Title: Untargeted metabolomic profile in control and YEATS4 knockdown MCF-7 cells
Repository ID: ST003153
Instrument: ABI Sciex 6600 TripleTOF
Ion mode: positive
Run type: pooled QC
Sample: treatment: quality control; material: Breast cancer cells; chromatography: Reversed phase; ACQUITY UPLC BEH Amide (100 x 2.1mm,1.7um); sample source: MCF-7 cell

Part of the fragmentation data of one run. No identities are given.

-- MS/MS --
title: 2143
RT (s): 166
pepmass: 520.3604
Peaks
86.0977;5 104.1081;41
113.0419;2 136.0656;5
184.0796;100 184.9196;2
258.1118;2 258.8371;2
336.3389;2 337.2984;2
367.3293;7 502.3437;6
508.3557;7 520.3622;36

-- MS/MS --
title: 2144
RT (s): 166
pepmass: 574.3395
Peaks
62.0862;2 84.9501;2
86.1029;2 104.1110;18
113.0255;5 136.0624;5
182.0982;5 184.0835;15
262.0577;74 313.2935;5
502.3531;5 520.3686;10
556.3302;5 574.3371;100

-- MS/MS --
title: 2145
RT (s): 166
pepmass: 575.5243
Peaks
67.0369;13 71.0762;13
81.0668;13 83.0886;25
86.0964;25 95.0906;13
104.1081;51 119.1453;13
182.0925;25 184.0815;87
243.7695;25 262.0646;73
263.0666;25 575.5300;100

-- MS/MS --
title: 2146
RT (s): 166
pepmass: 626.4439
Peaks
82.0746;11 83.0861;22
104.1081;56 119.0932;22
132.0918;22 184.0796;100
204.1888;22 266.2628;22
339.3095;45 340.3094;74
426.9762;22 575.3446;22
575.5300;22 608.4349;45

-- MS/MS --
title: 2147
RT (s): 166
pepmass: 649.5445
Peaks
67.0577;4 69.0716;4
81.0731;4 83.0874;4
91.0572;4 95.0906;5
109.1023;4 119.0855;5
121.1092;4 123.1173;4
131.0907;4 339.3017;5
626.5383;11 649.5443;100

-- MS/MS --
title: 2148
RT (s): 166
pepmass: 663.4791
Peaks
73.0158;8 129.1398;8
147.0833;8 183.1218;8
184.0854;8 200.1464;8
202.2175;8 495.2783;24
528.2203;16 551.3559;65
607.4127;81 627.2596;16
649.5479;100 663.4869;76

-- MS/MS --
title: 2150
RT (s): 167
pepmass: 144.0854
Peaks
50.9250;5 60.0458;5
66.0567;5 70.0738;5
77.0386;10 78.0485;10
87.9422;5 91.0599;24
103.0597;10 115.0561;46
116.0683;10 117.0713;38
127.0640;10 144.0870;100

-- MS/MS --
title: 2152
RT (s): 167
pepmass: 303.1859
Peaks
70.0338;36 97.0092;36
99.0323;36 105.0077;36
113.0405;36 135.1214;36
182.1570;91 183.1389;36
188.0728;36 205.1116;36
212.1512;36 223.1200;54
240.1494;100 258.1615;54

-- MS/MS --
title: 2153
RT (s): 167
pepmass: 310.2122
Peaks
43.0185;50 57.0767;50
101.0621;50 114.0573;50
127.0798;50 144.1359;50
149.1013;50 150.0570;50
152.0797;50 180.0708;100
186.8356;50 191.1129;50
198.0820;50 236.1415;50

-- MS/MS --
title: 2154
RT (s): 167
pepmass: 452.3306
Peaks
44.0506;16 81.0706;8
86.0990;29 104.1110;29
111.1182;8 121.1046;8
135.1214;12 137.1349;8
181.0301;12 184.0815;12
240.1080;16 280.3035;8
311.2720;90 452.3306;100

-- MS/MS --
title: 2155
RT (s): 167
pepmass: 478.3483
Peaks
44.0496;22 62.9396;11
86.1003;22 131.9772;11
133.8973;11 135.1214;22
137.1300;11 173.8197;11
184.0777;22 186.9836;11
311.2819;33 337.2855;100
452.3426;33 478.3486;85

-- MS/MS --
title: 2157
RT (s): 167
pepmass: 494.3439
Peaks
86.0990;3 104.1110;56
184.0796;100 258.1164;3
311.2645;2 341.3213;3
476.3405;10 494.3405;35

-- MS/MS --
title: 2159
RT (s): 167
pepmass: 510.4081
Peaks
86.1003;3 104.1110;60
184.0796;100 313.2861;3
369.3549;2 478.3425;22
492.3677;3 496.3580;75

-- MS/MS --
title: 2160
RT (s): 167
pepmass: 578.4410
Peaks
60.0828;2 69.0727;2
86.1016;4 99.8774;2
104.1096;52 117.8587;2
184.0796;63 258.1141;4
492.3708;4 510.3794;17
517.1964;4 518.3220;4
560.4216;27 578.4467;100

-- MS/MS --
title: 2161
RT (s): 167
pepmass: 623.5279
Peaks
71.0868;6 79.0574;3
81.0719;4 83.0886;4
91.0572;6 93.0732;3
95.0878;3 119.0901;4
129.0775;3 133.1065;3
145.1060;3 339.3095;4
578.4433;8 623.5306;100

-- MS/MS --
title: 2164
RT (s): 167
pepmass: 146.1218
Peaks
43.0204;67 60.0839;6
87.0470;100

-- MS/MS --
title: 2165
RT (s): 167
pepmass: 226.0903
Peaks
42.0351;4 43.0213;4
54.0350;4 60.0806;4
69.0471;4 70.0291;6
79.0586;4 87.0470;16
94.0410;8 95.0276;11
112.0535;100 119.0625;6
124.0531;6 147.0611;6

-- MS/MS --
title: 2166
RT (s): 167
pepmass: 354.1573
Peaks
88.0595;50 99.1358;25
112.0535;25 130.0693;50
150.0621;100 152.0728;75
163.0992;50 181.1077;50
182.1702;50 207.0869;50
225.0850;75 275.1230;75
281.1371;75 292.1459;50

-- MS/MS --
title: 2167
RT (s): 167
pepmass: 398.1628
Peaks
40.0411;4 44.9091;4
97.0327;8 99.0309;4
104.1081;4 111.1300;4
115.0440;8 131.0263;4
136.0640;100 137.0724;4
149.0293;4 152.0832;4
155.1540;4 161.9042;4

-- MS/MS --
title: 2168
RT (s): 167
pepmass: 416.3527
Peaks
43.9294;10 57.0480;10
69.9997;10 71.0845;29
85.0304;49 109.1081;10
121.1061;10 129.0615;10
130.0565;10 136.0640;100
144.1055;10 145.0502;10
147.0833;20 416.3478;65

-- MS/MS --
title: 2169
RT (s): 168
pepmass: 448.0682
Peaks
56.9419;50 57.0692;50
70.9885;50 85.0265;50
86.1029;50 97.0189;50
99.1148;50 105.1460;50
136.0656;100 151.0088;50
167.0390;50 182.1532;50
206.7897;100 416.3564;100

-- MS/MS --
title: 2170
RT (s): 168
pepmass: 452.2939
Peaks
69.0716;4 71.0868;4
83.0861;6 97.1047;6
104.1124;4 111.1211;4
136.0640;4 149.1357;4
184.0796;6 237.2355;4
240.1123;4 280.3082;4
311.2720;100

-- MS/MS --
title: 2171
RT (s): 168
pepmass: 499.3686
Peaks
86.0964;29 104.1081;83
105.1129;40 106.1123;17
129.0567;12 136.0689;12
184.0835;100 185.0820;34
186.0814;71 187.0873;23
240.1036;12 311.2695;29
452.3217;12 481.3687;17

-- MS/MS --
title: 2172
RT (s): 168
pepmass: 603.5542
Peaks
57.9656;7 63.9178;7
69.0704;7 95.0851;7
104.1124;7 117.0941;7
119.9936;7 121.1015;7
163.1566;7 184.0815;15
247.2575;15 265.2685;15
499.3777;15 603.5603;100

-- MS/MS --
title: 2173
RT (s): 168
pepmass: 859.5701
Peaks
160.2081;13 190.9419;13
198.1454;13 202.2395;13
221.9439;13 252.0650;13
274.2309;13 313.2737;27
342.7977;13 368.0272;13
378.8467;13 380.4541;13
599.5206;100 603.5707;40

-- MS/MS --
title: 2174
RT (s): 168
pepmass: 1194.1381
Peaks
208.1479;11 272.7528;11
318.3410;11 330.9482;11
336.2771;11 599.5275;34
819.0966;22 821.1049;22
872.0905;45 873.0910;34
874.1128;100 875.0978;22
876.1084;22 927.0877;22

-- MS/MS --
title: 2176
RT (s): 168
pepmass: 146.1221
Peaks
43.0204;35 87.0470;100

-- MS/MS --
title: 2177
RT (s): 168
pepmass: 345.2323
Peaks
43.0194;9 56.0493;14
57.0724;5 60.0828;9
63.9111;5 71.0738;5
86.0990;9 87.0457;100
183.1808;9 210.1907;14
265.1747;14 282.1984;18
300.2118;9 328.1978;9

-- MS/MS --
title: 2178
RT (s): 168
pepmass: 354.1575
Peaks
59.0513;20 130.0693;80
136.0820;40 150.0656;60
152.0814;60 159.1000;40
207.0788;40 225.0956;80
249.1062;60 267.1074;40
275.1370;60 281.1347;100
292.1579;80 293.1412;40

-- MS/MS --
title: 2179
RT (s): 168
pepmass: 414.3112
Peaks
43.9005;11 57.0724;11
60.0785;11 68.9350;11
81.9448;11 84.0522;11
85.0317;11 130.0517;34
136.0640;100 147.0764;57
150.0587;23 187.0777;23
240.2321;23 354.7920;23

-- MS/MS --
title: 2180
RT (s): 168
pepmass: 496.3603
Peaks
86.0990;3 104.1096;59
184.0796;100 478.3456;8
496.3580;45

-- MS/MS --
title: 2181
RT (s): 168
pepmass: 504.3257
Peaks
86.0964;3 104.1110;34
184.0796;100 313.2886;3
461.2846;6 478.3425;21
496.3611;92

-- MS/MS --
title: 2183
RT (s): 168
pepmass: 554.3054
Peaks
55.0532;7 64.8855;7
104.1081;100 136.0689;22
184.0835;29 185.0840;14
240.1015;14 258.1096;14
367.3319;57 457.2158;14
508.3684;22 518.3317;14
536.2871;14 536.4205;14

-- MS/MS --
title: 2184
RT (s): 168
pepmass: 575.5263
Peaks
81.0706;6 83.0899;9
86.0938;6 104.1096;9
105.1114;6 135.1230;6
184.0758;6 219.2201;6
237.2355;6 262.0577;15
263.0643;17 265.2594;15
457.2278;6 575.5300;100

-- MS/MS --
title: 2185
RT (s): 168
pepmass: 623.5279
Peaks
71.0868;5 91.0532;6
95.0865;6 117.0713;5
129.0711;3 133.1017;3
135.1198;3 137.1333;5
145.1009;3 201.1677;5
239.2486;5 313.2886;6
575.5300;5 623.5307;100

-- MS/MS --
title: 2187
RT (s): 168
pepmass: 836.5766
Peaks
143.9487;2 157.0962;2
184.0796;33 219.9927;2
247.2244;2 262.0532;4
304.8513;2 313.2737;2
576.5318;8 577.6696;4
649.5406;4 650.5690;4
651.5623;100 717.5909;10

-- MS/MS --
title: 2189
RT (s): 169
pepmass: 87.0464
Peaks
41.0425;25 42.0343;25
43.0195;100 49.9738;21
50.9642;21 52.9517;21
53.0796;21 54.0526;21
55.0199;21 56.0714;21
57.9057;21 76.9191;25
82.9274;25 87.0484;25

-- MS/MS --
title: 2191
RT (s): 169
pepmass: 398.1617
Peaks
69.0378;3 97.0356;5
136.0657;100 143.0548;3
159.1037;5 169.0704;5
229.1368;3 229.8734;3
253.0189;3 266.1163;3
297.0573;3

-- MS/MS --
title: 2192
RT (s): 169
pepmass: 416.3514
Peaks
69.0308;15 75.9239;15
85.0343;77 101.0621;15
103.0555;15 111.0501;31
129.0536;46 136.0690;61
145.0553;31 157.0646;15
191.0023;31 237.2292;31
301.1405;31 416.3539;100

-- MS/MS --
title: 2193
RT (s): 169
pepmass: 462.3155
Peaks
44.0497;16 57.0714;16
73.0518;33 116.9117;16
136.0608;33 145.1044;16
147.0646;33 170.8715;16
177.1148;16 208.8746;16
239.8621;33 341.0334;100
359.0457;33 429.1136;33

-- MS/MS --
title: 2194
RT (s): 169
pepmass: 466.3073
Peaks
48.9066;20 64.9195;20
77.0350;20 79.9459;20
99.0785;20 104.1096;60
136.9919;20 139.8956;20
149.1770;20 150.9139;20
161.8775;40 184.0817;100
294.3264;40 325.2818;80

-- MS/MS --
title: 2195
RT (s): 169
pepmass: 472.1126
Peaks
134.1724;25 140.0186;75
140.8563;25 142.0380;75
151.0538;50 155.0299;75
161.0079;50 162.1494;25
170.0294;100 184.0836;50
199.0565;50 213.0202;50
245.0704;50 369.0797;50

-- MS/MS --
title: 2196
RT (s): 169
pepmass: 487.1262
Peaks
121.1171;25 123.0534;25
125.9986;25 132.0790;25
136.9705;25 145.8672;25
151.0555;100 155.0421;25
160.1389;25 183.0249;50
213.0202;50 311.0788;75
339.0793;50 384.0924;50

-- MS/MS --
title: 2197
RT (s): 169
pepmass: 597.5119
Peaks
57.0735;24 71.0869;12
81.0618;12 85.1030;12
92.8727;12 101.0593;12
105.0683;12 109.1009;24
135.1215;24 136.0657;24
311.2672;47 313.2863;47
361.1018;24 597.5062;100

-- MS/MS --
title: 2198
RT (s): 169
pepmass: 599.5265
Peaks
67.0543;7 79.0574;7
81.0745;7 83.0913;7
89.0621;7 91.0546;10
95.0852;10 104.1125;7
105.0740;10 109.1053;7
203.1881;13 313.2913;43
597.5028;13 599.5245;100

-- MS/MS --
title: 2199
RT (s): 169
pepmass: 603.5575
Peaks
63.9752;6 67.0577;6
69.0705;6 83.0874;11
95.0893;17 97.1076;11
105.9402;6 109.1053;17
136.0641;11 184.0798;17
265.2664;11 313.2888;17
599.5313;42 603.5504;100

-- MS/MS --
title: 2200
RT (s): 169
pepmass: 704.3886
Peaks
184.0817;100 185.0860;8
392.1075;3 603.5607;4
704.3933;8

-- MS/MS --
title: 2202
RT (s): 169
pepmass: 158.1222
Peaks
41.0416;17 41.9669;15
44.0515;17 61.9822;17
69.0179;17 78.9725;17
98.0892;17 100.0798;17
103.0598;34 114.0769;17
130.0678;100 131.0715;34
142.1871;17 144.9420;17

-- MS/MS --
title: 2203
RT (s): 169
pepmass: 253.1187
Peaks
45.0354;3 57.0353;3
69.0366;3 73.0326;3
75.0472;3 117.0592;3
119.0396;3 130.0710;3
137.0478;100

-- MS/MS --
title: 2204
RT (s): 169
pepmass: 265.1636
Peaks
44.0357;3 56.0514;6
61.0124;3 72.0833;6
82.0288;6 103.0640;6
120.0846;100 136.0674;46
137.0511;12 178.0869;6
186.2215;6 196.9722;12
223.9817;22 251.9916;6

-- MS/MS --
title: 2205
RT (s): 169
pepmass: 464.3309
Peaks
44.0534;67 44.9807;33
50.9953;33 55.0011;33
77.0473;33 84.9877;33
120.0907;33 136.0608;33
167.0972;33 171.0075;33
292.3094;67 310.3282;67
343.0478;67 464.3325;100

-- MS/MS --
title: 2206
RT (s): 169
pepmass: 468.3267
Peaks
86.0977;6 104.1096;54
125.0020;2 184.0798;100
258.1188;2 285.2571;3
327.2974;2 450.3186;8
468.3233;28

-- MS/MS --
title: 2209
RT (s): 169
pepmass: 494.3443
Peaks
86.0977;3 104.1096;36
184.0798;100 476.3378;6
494.3471;20

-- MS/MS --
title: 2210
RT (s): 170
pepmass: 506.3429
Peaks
86.0990;5 104.1096;25
184.0817;100 258.1188;2
311.2647;3 353.3299;2
365.3256;5 463.2943;2
476.3317;14 494.3440;49

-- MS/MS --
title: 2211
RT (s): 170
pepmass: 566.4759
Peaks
101.0424;6 104.1111;54
107.9720;6 124.9989;6
151.0504;6 184.0779;42
191.1732;6 219.9595;6
246.9396;6 267.2179;12
282.6946;6 365.3202;12
425.4330;12 566.4800;100

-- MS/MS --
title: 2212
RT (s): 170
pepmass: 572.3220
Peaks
46.9116;5 47.9608;5
86.0977;5 104.1139;16
136.0608;16 159.1072;5
178.7871;5 184.0779;11
191.8909;5 262.0534;100
485.6707;11 554.3038;11
566.4667;26 572.3185;70

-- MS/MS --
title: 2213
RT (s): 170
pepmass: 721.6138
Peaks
86.1003;3 104.1082;3
140.9481;3 184.0817;100
185.0784;3 342.0541;3
344.0689;4 345.0210;4
395.0545;3 572.3084;3
721.6140;20

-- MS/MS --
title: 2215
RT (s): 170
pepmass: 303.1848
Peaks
43.0157;10 69.0529;10
76.0231;10 81.0541;10
85.0278;10 97.0119;30
121.1046;30 132.0207;20
182.1645;77 206.1676;20
208.1783;20 223.1305;20
240.1515;100 258.1614;20

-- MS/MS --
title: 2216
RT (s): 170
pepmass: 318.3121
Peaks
44.0496;16 69.0704;16
86.0989;33 130.0677;16
132.0886;25 144.0903;16
151.1539;16 163.1171;16
170.0658;25 188.0805;16
264.2805;16 282.2951;100
300.3018;25 318.3158;16

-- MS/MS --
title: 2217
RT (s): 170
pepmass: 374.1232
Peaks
44.0347;8 56.9345;8
63.9661;8 69.0342;34
86.0663;17 136.0656;100
137.0460;17 148.0820;17
167.0044;17 217.0261;17
235.0370;42 282.2857;17
285.0480;17 303.0699;25

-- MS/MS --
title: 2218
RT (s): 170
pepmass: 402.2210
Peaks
44.9977;7 46.0626;7
70.0656;7 78.1056;7
80.9479;7 86.0976;100
104.0550;13 109.0773;7
116.0773;20 119.0870;7
127.1099;13 135.0576;7
137.0460;7 385.0953;13

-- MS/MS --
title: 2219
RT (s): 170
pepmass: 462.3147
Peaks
44.0496;100 70.0679;25
73.0482;25 117.1549;25
136.0590;25 146.1320;25
149.0378;25 165.1047;25
175.1060;25 207.0383;50
219.9843;25 245.8914;50
261.0031;25 341.0382;100

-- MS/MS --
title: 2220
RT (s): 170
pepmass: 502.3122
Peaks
44.0477;15 69.0704;11
105.0797;11 123.1188;11
133.1016;11 136.0656;84
137.0674;11 203.1879;11
269.2454;11 330.2939;11
339.2990;18 361.2804;80
441.2592;11 459.2674;100

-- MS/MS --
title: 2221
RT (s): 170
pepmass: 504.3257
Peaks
109.0714;8 120.9685;8
136.0607;8 158.1071;8
164.0122;12 339.0738;16
341.3212;12 347.0651;12
361.2857;12 363.3134;34
412.1002;12 443.2631;29
459.2824;20 461.2814;100

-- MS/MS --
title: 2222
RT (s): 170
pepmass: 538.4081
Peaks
60.0861;4 104.1095;92
184.0815;100 185.0782;7
258.1186;11 281.0616;7
282.0638;7 283.0631;15
417.0506;11 443.2690;7
461.2754;18 504.3457;7
520.4037;15 538.4045;72

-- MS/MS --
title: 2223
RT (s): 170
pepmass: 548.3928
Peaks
43.9014;5 66.0990;5
69.0389;5 83.0861;5
86.1003;5 104.1095;48
184.0815;45 247.1492;11
262.0577;11 505.2519;11
526.2453;11 530.3865;21
538.3979;27 548.3997;100

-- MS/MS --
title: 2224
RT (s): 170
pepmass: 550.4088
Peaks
60.0817;3 86.0989;5
104.1095;62 184.0796;91
258.1163;3 367.3426;2
422.2211;2 532.3951;13
548.3997;3 550.4058;100

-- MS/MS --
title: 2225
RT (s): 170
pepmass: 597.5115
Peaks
104.1095;56 117.1290;15
131.1068;7 135.1181;15
136.0656;15 137.1250;7
166.0704;7 174.0717;7
184.0796;44 311.2669;22
313.2785;22 367.3291;15
532.4016;22 550.4025;100

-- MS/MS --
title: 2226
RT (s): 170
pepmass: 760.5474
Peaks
57.9581;3 98.9875;3
184.0815;100 185.0896;7
324.2658;3 573.7612;3
575.5197;35 597.5159;3
758.2254;3

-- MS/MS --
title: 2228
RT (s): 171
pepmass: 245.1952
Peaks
40.0056;7 48.9655;7
57.0384;13 60.0273;7
69.0342;7 70.0303;13
74.9157;7 80.0514;7
86.1016;100 87.8842;7
95.0262;13 96.0096;13
113.0374;71 133.1016;13

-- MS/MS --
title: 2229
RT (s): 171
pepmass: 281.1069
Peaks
49.9916;16 57.0713;31
58.0780;16 81.0465;16
86.1055;16 91.0572;63
93.9143;16 94.0410;16
100.0263;100 136.0738;47
146.0318;78 151.0295;47
236.0810;31 263.1873;31

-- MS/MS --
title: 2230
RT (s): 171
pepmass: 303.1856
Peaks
86.0090;13 95.0864;13
97.0133;13 107.0888;13
121.1061;13 163.1189;22
182.1607;52 197.1021;22
208.1803;13 212.1552;17
223.1221;22 240.1515;100
258.1614;55 286.1595;17

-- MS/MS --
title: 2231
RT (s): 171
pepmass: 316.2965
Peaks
44.0533;5 67.0565;10
81.0706;33 85.0304;100
121.1046;10 182.1588;10
238.2605;10 240.1493;10
256.1062;10 257.1869;10
258.1592;10 271.1258;10
280.2775;27 299.1267;10

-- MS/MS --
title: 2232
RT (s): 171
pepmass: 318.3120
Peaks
44.0533;6 46.9732;6
69.0739;6 83.0886;6
85.0304;6 86.0963;25
140.1499;13 159.0947;19
188.0805;19 257.0179;13
264.2828;13 280.2705;13
282.2904;100 300.3140;13

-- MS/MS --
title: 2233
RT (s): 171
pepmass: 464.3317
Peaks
44.0496;100 52.9117;50
73.0181;25 80.9466;25
86.0950;25 104.9198;25
109.1052;50 136.0656;25
144.8944;25 155.0175;25
276.2243;50 282.2834;50
310.3229;50 446.3159;50

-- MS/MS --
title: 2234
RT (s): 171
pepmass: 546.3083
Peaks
43.0425;9 77.9578;9
86.0976;26 104.1095;100
130.0885;9 136.0656;17
146.8430;9 184.0777;66
202.7755;17 262.0645;64
285.2568;17 487.3131;26
503.2889;26 528.3688;17

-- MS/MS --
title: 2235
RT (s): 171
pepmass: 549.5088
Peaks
44.9251;7 55.0573;7
57.0788;7 67.0312;7
69.0762;7 85.1017;21
104.1124;28 184.0758;35
185.0782;14 239.2572;14
262.0622;14 430.9492;14
546.3019;14 549.5093;100

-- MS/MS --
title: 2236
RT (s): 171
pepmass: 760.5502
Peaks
71.0169;2 125.0019;2
184.0796;100 185.0801;6
186.0814;5 311.2744;4
317.0133;2 549.5192;5
575.5332;65 758.2177;2

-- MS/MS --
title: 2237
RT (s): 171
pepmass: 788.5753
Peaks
97.9416;9 184.0815;72
185.0801;9 186.0871;9
214.8824;4 218.9766;4
222.0800;4 265.2616;4
291.1929;4 524.3256;9
575.5197;39 603.5566;98
614.1227;9 760.6072;100

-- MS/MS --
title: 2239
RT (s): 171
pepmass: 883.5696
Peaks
92.0105;4 158.8448;4
163.1099;4 176.1117;4
180.0708;4 269.2362;8
293.2374;8 313.2910;15
367.3103;8 537.3061;8
623.5340;100 679.5945;29
864.6647;8 883.5658;37

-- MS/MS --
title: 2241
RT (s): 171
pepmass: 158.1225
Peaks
44.0486;50 60.0479;50
69.0727;100 77.0410;50
85.0407;50 86.1041;100
93.9196;50 103.0553;50
108.8821;50 114.0692;100
117.1076;50 121.9907;50
130.0724;50 131.0777;50

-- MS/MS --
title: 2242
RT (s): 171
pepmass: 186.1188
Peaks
41.0298;50 42.9641;43
44.9939;43 69.0703;50
74.1077;50 74.9291;50
82.0694;50 84.0431;100
86.1041;100 102.0278;50
106.8474;50 111.9448;50
171.1156;50 174.9125;50

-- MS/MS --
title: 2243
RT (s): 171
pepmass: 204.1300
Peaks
44.0496;5 45.0344;8
69.0715;17 86.0989;100
158.1229;3

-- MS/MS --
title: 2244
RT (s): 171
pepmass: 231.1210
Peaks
42.0160;7 45.0353;7
69.0715;21 76.9337;7
86.0989;100 130.0740;7
131.8802;7 132.0836;21
142.0679;14 144.0818;6
149.1853;7 159.0946;14
163.1564;7 186.9238;7

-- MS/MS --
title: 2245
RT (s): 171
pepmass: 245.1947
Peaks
41.0379;3 44.0505;7
55.0229;3 57.0352;10
66.9679;3 69.0703;7
70.0373;3 85.0290;3
86.0963;100 87.0404;3
96.0095;10 97.0326;3
113.0373;90 142.0344;7

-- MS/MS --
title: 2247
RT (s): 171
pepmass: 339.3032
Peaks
55.0552;17 66.0590;17
67.0553;35 69.0750;17
81.0718;17 83.0924;35
95.0919;17 107.0873;35
130.0676;70 132.0885;35
146.0690;52 159.0928;100
188.0823;35 231.1233;35

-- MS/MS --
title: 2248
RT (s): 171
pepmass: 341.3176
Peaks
55.0542;50 57.0713;100
59.0534;50 71.0880;100
95.0878;50 98.0946;50
104.9198;50 160.8169;50
165.0703;50 179.0311;50
218.1516;50 234.1048;50
251.1552;50 341.3210;100

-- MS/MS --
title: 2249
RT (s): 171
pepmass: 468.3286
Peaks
86.0989;4 104.1109;55
184.0795;100 285.2519;3
450.3179;8 468.3286;20

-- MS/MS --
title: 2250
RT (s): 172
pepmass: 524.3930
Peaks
86.1002;5 104.1095;81
105.1128;2 184.0814;100
258.1161;3 450.3208;2
468.3316;7 506.3768;13
524.3928;72

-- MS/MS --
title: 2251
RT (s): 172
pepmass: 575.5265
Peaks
69.0692;2 79.0510;2
83.0873;4 95.0878;4
104.1095;34 121.1091;4
163.1529;4 184.0795;77
237.2332;5 265.2614;4
447.3048;4 506.3705;21
524.3960;100 575.5261;52

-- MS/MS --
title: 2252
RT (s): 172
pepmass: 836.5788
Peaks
83.0860;2 184.0814;6
385.2798;2 398.2755;2
400.2862;2 575.5227;9
576.5312;3 649.5758;2
651.5581;100 836.5880;11
